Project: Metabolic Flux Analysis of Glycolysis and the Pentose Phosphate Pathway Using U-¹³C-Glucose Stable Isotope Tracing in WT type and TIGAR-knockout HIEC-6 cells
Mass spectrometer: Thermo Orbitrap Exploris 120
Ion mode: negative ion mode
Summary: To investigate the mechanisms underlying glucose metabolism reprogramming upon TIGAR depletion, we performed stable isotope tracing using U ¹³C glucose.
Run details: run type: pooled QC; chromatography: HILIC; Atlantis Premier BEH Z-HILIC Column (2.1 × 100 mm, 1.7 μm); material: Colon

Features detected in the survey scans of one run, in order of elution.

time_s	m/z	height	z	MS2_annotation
96	249.8917	8.7e5	-
96	202.0788	5.3e5	-
96	203.0868	3.6e5	-
96	231.9436	2.7e5	-
97	171.8853	1.3e6	-
97	217.8782	6.1e5	-
97	173.8824	4.2e5	-
102	190.0543	8.2e5	1	C7H12NO3S-
108	151.0262	6.6e5	1
111	186.1135	2.9e5	1
118	267.0734	6.3e5	1
123	252.0877	4.1e5	1
127	160.9355	1.5e6	-
128	318.0285	3.1e5	1
128	218.1033	2.7e6	1
128	188.0927	4.1e5	1	C8H14NO4-
128	340.0334	3.7e5	-
128	164.0716	3.4e7	1	C9H10NO2-
128	351.1324	2.5e6	1	C18H18F3N2O2-
128	292.9425	7.7e5	1
128	280.0124	6.2e5	-
128	341.0311	5.5e5	-
128	159.9391	4.7e5	1
128	222.0302	3.0e5	1
129	249.0492	1.0e6	1
129	319.9615	3.4e5	-
129	367.1063	3.3e5	1
129	202.0788	3.0e5	1
129	282.0074	2.5e5	-
129	246.0747	1.3e6	1
135	317.1483	3.5e5	1
135	208.0649	7.3e5	1
136	243.0622	5.7e5	1
136	209.1547	4.1e5	1
136	283.1638	2.8e6	1
136	378.1205	2.3e6	1
136	212.0904	1.7e6	1
136	194.9058	1.6e6	-
136	354.0760	1.4e6	1
136	258.9581	9.5e5	1
136	307.0470	7.3e5	-
136	377.1226	7.0e5	-
136	215.0649	6.1e5	1
136	317.1016	5.2e5	1
136	306.0492	3.3e5	-
136	188.0459	3.0e5	1
136	381.0949	2.9e5	1
136	288.0765	2.8e5	1
136	299.1380	2.6e5	1
136	195.9057	2.6e5	1
136	247.0255	2.5e5	-
137	246.0281	6.0e5	-
137	285.9771	3.7e5	1
145	214.0155	3.2e5	1
145	287.0141	4.4e5	1
146	216.9901	4.7e5	1
146	381.9707	2.6e5	1
146	166.0179	6.9e5	1
146	357.9263	4.5e5	1
147	224.9067	1.2e6	1
147	285.0878	7.0e5	1
147	356.0011	7.0e5	1
147	380.0454	6.0e5	1
147	260.8833	4.1e5	1
147	283.1639	1.0e6	1
147	212.0904	9.7e5	1
147	258.9582	6.5e5	1
147	354.0760	5.4e5	1
147	320.0243	3.4e5	-
147	377.1226	3.1e5	-
147	317.1016	2.7e5	1
147	236.0597	3.5e6	1	C8H14NO5S-
147	378.1204	1.2e6	1
147	307.0470	5.1e5	1
147	246.0281	4.5e5	-
147	206.0492	3.7e5	1
147	215.0667	3.7e5	1
147	335.9850	2.7e5	1
148	171.0775	4.4e5	1	C7H11N2O3-
148	159.0927	4.1e5	1
148	356.1590	4.1e5	1
148	358.0841	2.5e5	1
149	203.0825	8.6e6	1
149	225.0644	3.0e5	1
151	170.8332	3.5e5	1
153	251.0971	2.2e6	1
153	281.1077	1.9e6	1
153	263.0971	7.3e5	1
153	233.0866	7.2e5	1
153	217.1094	6.3e5	1
153	289.1305	5.2e5	1
153	153.0670	3.8e5	1	C7H9N2O2-
154	233.0781	2.6e5	1
157	170.8332	4.7e5	-
157	168.8362	3.1e5	-
158	172.8304	2.9e5	-
159	282.0843	2.9e5	1
160	152.0023	8.1e5	1	C3H6NO4S-
161	204.0877	1.8e6	1	C8H14NO5-
161	389.9889	1.5e6	1
161	276.9146	1.5e6	1
161	319.0767	1.4e6	1
161	233.0213	9.5e5	1
161	230.0468	9.1e5	1
161	263.9846	4.1e5	-
161	206.0023	3.6e5	1
161	303.9336	3.1e5	1
161	240.9379	3.1e5	-
161	283.9075	3.1e5	1
161	215.0231	2.6e5	1
162	325.0034	3.9e5	-
162	174.0771	3.3e5	1	C7H12NO4-
166	318.0285	2.2e6	1
167	218.1033	1.0e7	1
167	316.1207	4.7e5	1
167	330.1169	3.5e5	1
168	187.0419	2.2e7	1
168	186.0456	5.7e6	1
168	201.0380	1.9e6	1
168	243.9680	5.8e5	1
168	190.0519	5.3e5	1
168	173.9625	3.7e5	-
168	221.0122	3.2e5	1
168	178.8441	4.5e5	-
168	180.8421	4.3e5	-
168	214.7831	3.3e5	1
168	155.9520	3.0e5	1
168	260.7303	2.8e5	1
171	205.9630	5.7e5	1
171	171.9469	4.8e5	-
171	204.9652	3.8e5	1
180	160.9354	4.3e5	-
181	350.0891	1.1e6	1
181	244.9425	7.6e5	1
181	198.0747	6.4e5	1
181	326.0448	5.1e5	-
181	232.0125	4.7e5	-
181	208.9659	4.2e5	1
181	289.0703	3.4e5	-
181	255.1325	3.1e5	1
182	293.0313	6.6e5	1
182	233.0102	3.6e5	1
182	268.9870	2.6e5	1
188	161.9136	3.1e5	-
190	199.0724	6.3e5	1	C8H11N2O4-
192	242.9269	1.3e6	1
192	322.0135	7.0e5	1
192	346.0578	5.6e5	1
192	291.0157	4.5e5	1
192	196.0590	3.1e5	1
192	206.9502	2.8e5	1
193	217.0030	1.1e6	1
194	170.8332	2.7e5	-
195	307.1121	5.8e5	1
195	229.1346	3.1e5	1
195	189.0404	3.0e5	1	C7H9O6-
196	308.9375	7.6e5	1
196	206.0492	4.2e5	1
196	194.9058	1.9e6	-
196	202.0485	6.1e5	1
196	296.0074	4.8e5	-
196	356.0285	3.0e5	-
197	180.0666	2.5e7	-
197	383.1223	3.7e6	1	C18H20N2NaO6-
197	163.0401	2.5e6	1
197	265.0440	2.3e6	1
197	217.9914	1.7e6	1
197	262.0697	6.2e5	1
197	238.0252	5.3e5	1
197	399.0962	5.1e5	-
197	357.0261	4.7e5	-
197	249.9813	3.5e5	1
197	195.9058	3.1e5	1
199	181.0711	4.7e6	1
199	371.1364	1.4e6	1
199	370.1401	3.5e5	-
200	280.9969	3.0e5	1
200	235.9735	2.9e6	-
200	158.9391	1.1e6	-
200	191.9838	4.3e5	1
201	234.9758	2.3e6	-
201	236.9709	8.5e5	-
201	201.0255	4.0e5	1
202	278.9812	3.2e5	1
202	170.8330	9.2e5	-
202	172.8302	5.6e5	1
202	164.8390	4.1e7	1
202	163.8403	3.9e7	-
202	165.8373	3.8e7	-
202	162.8425	3.1e7	1
202	167.8343	1.2e7	-
202	168.8321	5.9e6	-
202	283.0296	1.4e6	1
202	169.8313	1.4e6	-
202	217.0482	1.0e6	1
202	268.0825	7.8e5	1
202	319.0062	7.5e5	-
202	170.8291	6.8e5	-
202	216.8537	5.8e5	-
202	302.0516	5.5e5	-
202	153.8685	4.2e5	-
202	198.9541	4.2e5	-
202	285.0451	3.7e5	-
202	240.0513	3.3e5	-
202	155.8656	2.8e5	-
202	258.9209	2.7e5	-
202	321.0030	2.6e5	-
203	202.0788	9.8e5	-
203	203.0867	7.9e5	-
203	192.0336	3.7e5	-
203	201.0709	3.6e5	-
205	215.0327	8.4e6	1
205	160.8421	9.0e5	-
205	221.0528	5.2e5	-
206	199.8049	2.9e5	-
207	258.1094	3.6e5	1
210	227.9605	3.5e5	-
210	217.0829	3.2e6	1
210	199.0723	3.9e5	1
211	319.0063	7.3e5	1
211	166.8320	3.3e5	-
212	163.8403	2.8e7	1
212	167.8343	9.8e6	-
212	367.1049	8.4e5	1
212	283.0296	8.1e5	1
212	302.0516	3.1e5	1
212	180.8597	3.0e5	-
212	164.8390	3.5e7	1
212	162.8425	2.5e7	1
212	168.8321	5.0e6	-
212	158.9391	2.8e6	1
212	169.8314	1.2e6	-
212	170.8292	6.8e5	-
213	194.9057	1.7e6	-
213	278.9812	5.6e5	1
213	195.9058	3.0e5	-
213	172.8298	2.5e5	-
213	216.8537	1.7e6	-
213	170.8328	4.2e5	-
213	217.8538	3.6e5	-
213	164.0717	2.5e5	-	C9H10NO2-
214	153.8685	9.6e5	1
214	197.8078	5.8e5	1
214	258.7641	5.5e5	-
214	195.8108	4.3e5	-
214	256.7669	3.8e5	-
214	260.7614	3.3e5	-
214	159.9392	3.7e5	-
215	211.9292	3.9e5	-
217	156.9909	1.2e7	1
217	254.9679	1.5e6	1
217	352.9447	2.8e5	1
219	179.0561	3.8e5	1
219	161.0455	2.7e5	1
220	367.1050	2.9e5	1
225	221.0307	4.3e5	-
225	208.1191	3.4e5	1
225	235.9736	3.2e6	-
225	234.9758	2.5e6	-
226	212.0234	2.0e6	1	C5H10NO6S-
226	236.9710	9.0e5	1
231	194.9058	1.4e6	-
231	217.0030	4.7e5	1
232	160.9353	2.5e5	-
233	322.0688	1.7e6	1
233	295.0499	7.1e5	-
233	338.0428	5.7e5	-
233	311.0239	4.6e5	1
233	159.9391	2.7e5	1
233	365.9620	1.2e7	1
233	329.9854	1.9e6	-
233	369.9556	1.6e6	1
233	327.1309	8.6e5	1
233	335.0683	8.5e5	1
234	354.0296	5.3e5	-
234	216.8536	5.2e5	-
234	255.2329	4.6e5	-
234	237.0912	2.5e8	1
234	337.0165	7.1e6	1
234	335.0220	4.0e5	-
234	173.0568	2.6e5	-	C6H9N2O4-
235	202.0788	1.5e6	1
235	203.0868	1.2e6	-
235	201.0707	5.0e5	1
235	353.0319	3.6e5	-
236	158.9391	1.9e6	-
236	206.0669	1.8e6	1	C7H12NO6-
236	162.0407	1.2e6	1	C5H8NO5-
236	305.9921	3.9e5	-
236	331.9822	7.4e5	-
236	392.9812	3.4e5	1
237	163.8403	1.8e6	-
237	322.0689	1.7e6	1
237	165.8373	1.7e6	-
237	167.8343	5.9e5	-
237	190.8591	3.6e5	-
237	311.0239	2.9e5	1
237	295.0500	7.7e5	1
237	170.8331	3.4e5	1
237	338.0429	3.2e5	-
239	191.9838	4.6e5	-
239	194.9058	2.3e6	-
239	195.9058	3.8e5	-
239	160.9353	3.5e5	-
240	319.0945	1.5e6	-
240	317.9763	3.2e5	-
241	280.9786	1.8e6	1
241	198.9755	1.1e6	-
241	362.9814	9.5e5	1
241	291.0072	4.9e5	-
241	209.0041	3.0e5	-
241	200.9724	3.0e5	-
242	223.0199	9.2e7	1
242	305.0230	1.2e8	1
242	387.0259	7.3e7	1
242	203.0868	7.6e5	-
242	201.0709	3.7e5	-
243	202.0788	1.0e6	1
243	206.0104	2.7e6	1
243	223.0344	6.3e5	-
243	370.0165	4.2e5	-
243	288.0143	2.6e5	-
244	170.0434	2.5e6	1
244	305.0413	8.6e5	-
244	223.0305	5.5e5	-
244	252.0468	4.0e5	-
244	334.0494	3.4e5	-
244	387.0592	4.9e5	-
244	387.0515	3.6e5	-
246	304.9932	3.1e5	-
246	223.0013	2.6e5	-
247	200.0540	1.5e7	1
247	259.0911	3.9e6	1
247	364.0601	1.4e6	1
247	234.9894	3.1e5	-
248	282.0572	9.9e5	1
248	386.9999	4.8e5	-
254	190.0155	1.6e6	1
254	354.0217	3.6e5	-
258	341.1087	2.0e6	1
259	317.9766	3.4e5	-
262	235.9736	2.9e6	-
262	246.0418	2.1e6	1
262	164.0387	2.8e6	1
263	234.9758	1.8e6	-
263	305.0788	3.4e5	1
264	249.0164	3.2e5	1
264	236.9710	6.1e5	1
264	290.0883	4.1e5	1
268	196.9943	1.1e6	1
268	156.0278	1.1e6	1
268	221.0307	6.6e5	1
268	178.9837	4.1e5	-
268	194.9058	2.1e6	-
268	154.9474	1.5e6	-
268	172.9579	9.5e5	-
268	171.0387	8.4e5	-
268	215.0649	7.5e5	1
268	203.0285	6.2e5	1
268	195.9058	3.2e5	-
268	189.9656	2.9e5	-
269	242.0758	3.9e6	1
269	286.1020	3.0e6	1
269	230.0394	6.4e6	1
269	245.0431	2.2e6	1	C6H14O8P-
269	167.0438	1.4e6	1
269	253.0863	6.4e5	1
269	203.0205	4.4e5	1
269	332.0897	4.3e5	1
269	227.0649	3.1e6	-
270	313.1128	4.7e7	1
270	395.1157	5.5e5	1
270	244.9737	4.9e5	1
270	182.9866	4.8e5	-
271	243.9760	7.0e5	-
271	245.9712	2.6e5	1
271	228.0683	2.6e5	1
272	322.1132	4.8e5	1
272	249.0468	3.2e5	1
274	194.9058	4.5e6	-
274	195.9057	7.3e5	1
274	236.9528	5.4e5	-
274	272.8831	5.1e5	-
274	160.9354	9.0e5	-
274	223.0200	7.0e5	1
274	305.0230	6.8e5	1
274	154.9474	6.3e5	-
274	159.9391	4.0e5	-
274	387.0259	3.6e5	1
274	172.9579	3.3e5	-
275	158.9391	1.7e6	-
276	154.0622	3.1e6	1
276	195.0510	1.6e6	1	C6H12O7 [M-H]-
276	286.1020	9.4e5	1
276	209.1547	3.3e5	1
276	242.0798	3.8e7	1
276	316.1166	1.2e7	1	C10H23NO8P-
276	171.0064	7.6e5	1	C3H8O6P-
276	152.9958	7.4e5	1
276	398.1195	6.8e5	1
